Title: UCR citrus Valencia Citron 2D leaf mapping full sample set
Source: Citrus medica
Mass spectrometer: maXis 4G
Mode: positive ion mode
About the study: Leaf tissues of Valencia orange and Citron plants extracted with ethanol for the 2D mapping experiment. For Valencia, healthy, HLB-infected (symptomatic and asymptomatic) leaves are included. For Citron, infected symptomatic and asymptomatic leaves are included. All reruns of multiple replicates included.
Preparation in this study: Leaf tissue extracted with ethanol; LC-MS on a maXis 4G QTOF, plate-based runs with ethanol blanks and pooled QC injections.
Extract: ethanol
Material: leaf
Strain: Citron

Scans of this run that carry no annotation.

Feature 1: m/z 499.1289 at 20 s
strong (>30%): 261.058
medium (5-30%): 262.064 243.052 255.961 211.052 225.256 277.930 322.969
weak (<5%): 231.002 420.999

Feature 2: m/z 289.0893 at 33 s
strong (>30%): 289.091
medium (5-30%): 185.041 203.053 241.299 201.129 141.974 272.018 282.879 284.997 198.863

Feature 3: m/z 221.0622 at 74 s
strong (>30%): 221.059 186.095
medium (5-30%): 185.085 173.040 175.041 123.116 197.987 207.018 158.994 218.165

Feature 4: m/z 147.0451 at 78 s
strong (>30%): 147.045
medium (5-30%): 84.967 119.979 127.122 115.943 145.028 119.053 129.956 136.953 91.054

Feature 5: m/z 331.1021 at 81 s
strong (>30%): 331.101
medium (5-30%): 245.102 258.919 257.091 227.165 86.097 304.000 219.056 300.134
weak (<5%): 286.970

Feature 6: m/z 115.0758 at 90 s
strong (>30%): 115.077
medium (5-30%): 97.064 90.947 98.067 98.974 108.965
weak (<5%): 100.944

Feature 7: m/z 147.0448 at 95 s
strong (>30%): 147.046 119.049
medium (5-30%): 132.048 116.973

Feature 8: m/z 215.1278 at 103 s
strong (>30%): 215.128 177.055
medium (5-30%): 147.044 203.081 209.052 155.073 146.051 163.945 144.982 182.985

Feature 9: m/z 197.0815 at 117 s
strong (>30%): 197.083 137.061 179.072
medium (5-30%): 180.072 190.050 173.989 157.034 189.959 141.957
weak (<5%): 108.952

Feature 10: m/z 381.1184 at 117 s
strong (>30%): 381.119
medium (5-30%): 219.066
weak (<5%): 221.015 145.056 278.043 334.261 187.015 202.020 377.756 157.092

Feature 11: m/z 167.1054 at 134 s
strong (>30%): 167.105
medium (5-30%): 125.989 128.045 151.086 142.069 147.955 158.041 113.969 125.001 148.121

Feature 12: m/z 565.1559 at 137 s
strong (>30%): 313.069 565.164 433.116
medium (5-30%): 283.063 337.071 415.110 367.083 323.095 314.075 271.051

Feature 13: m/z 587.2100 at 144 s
strong (>30%): 587.211
medium (5-30%): 371.155 152.004 344.154 495.877 167.083 219.117 403.013 147.041 483.200

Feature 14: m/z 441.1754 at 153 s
strong (>30%): 441.176
medium (5-30%): 289.062 346.939 351.657 355.170 238.078 286.137 398.997 124.060 132.962

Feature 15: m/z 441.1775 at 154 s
strong (>30%): 441.176 289.056
medium (5-30%): 246.067 371.907 235.130 402.985 209.087 113.062 293.068 161.033

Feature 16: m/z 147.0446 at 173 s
strong (>30%): 147.045
medium (5-30%): 119.051 91.053 120.046 110.961 119.035
weak (<5%): 105.035

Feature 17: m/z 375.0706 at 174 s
strong (>30%): 375.073 229.033 147.044
medium (5-30%): 169.027 211.024 207.023 119.049 239.037
weak (<5%): 244.993 373.140

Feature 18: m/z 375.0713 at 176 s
strong (>30%): 229.033 375.072 147.044
medium (5-30%): 169.024 148.050 119.051 211.024
weak (<5%): 119.026 92.070 118.000

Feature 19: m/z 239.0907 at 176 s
strong (>30%): 239.090
medium (5-30%): 148.048 145.028 170.977 157.004 150.972 147.080 196.946 237.033
weak (<5%): 113.005

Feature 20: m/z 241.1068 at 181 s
strong (>30%): 241.105
medium (5-30%): 188.013 189.060 124.014 175.002 207.027 189.011 131.089 155.069 113.963

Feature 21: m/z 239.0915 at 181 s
strong (>30%): 239.090
medium (5-30%): 188.076 204.077 206.103 173.013 196.953 107.024 184.045 201.057 147.045

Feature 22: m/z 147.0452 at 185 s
strong (>30%): 147.046 119.050
medium (5-30%): 120.049

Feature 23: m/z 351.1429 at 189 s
strong (>30%): 351.142 247.133 147.045
medium (5-30%): 301.012 304.087 273.087 163.018 292.028 119.056 154.121

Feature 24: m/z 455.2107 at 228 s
strong (>30%): 455.206
medium (5-30%): 409.204 348.112 133.064 410.200 285.185 96.057 307.908 395.188 452.832

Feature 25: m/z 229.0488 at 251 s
strong (>30%): 229.049
medium (5-30%): 87.081 172.119 186.957 97.028 162.074 118.945 168.011 129.951 209.054

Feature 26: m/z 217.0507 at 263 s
strong (>30%): 217.052 202.030
medium (5-30%): 174.031 203.029 184.009 146.038 196.026 117.946 173.027 175.970

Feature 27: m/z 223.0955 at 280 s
strong (>30%): 223.098
medium (5-30%): 116.940 159.972 200.967 178.035 188.971
weak (<5%): 180.980

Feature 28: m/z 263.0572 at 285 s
strong (>30%): 263.060
medium (5-30%): 207.059 157.001 95.084 163.028 177.073 182.025 229.981 191.040 221.116

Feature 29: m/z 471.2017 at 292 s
strong (>30%): 471.206 425.199
medium (5-30%): 161.061 427.213 321.193 333.152 344.154 230.095 437.827 197.097

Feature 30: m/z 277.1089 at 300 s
strong (>30%): 277.110
medium (5-30%): 193.048 118.001 219.099 85.064 235.158 139.015 263.012 208.014 233.052
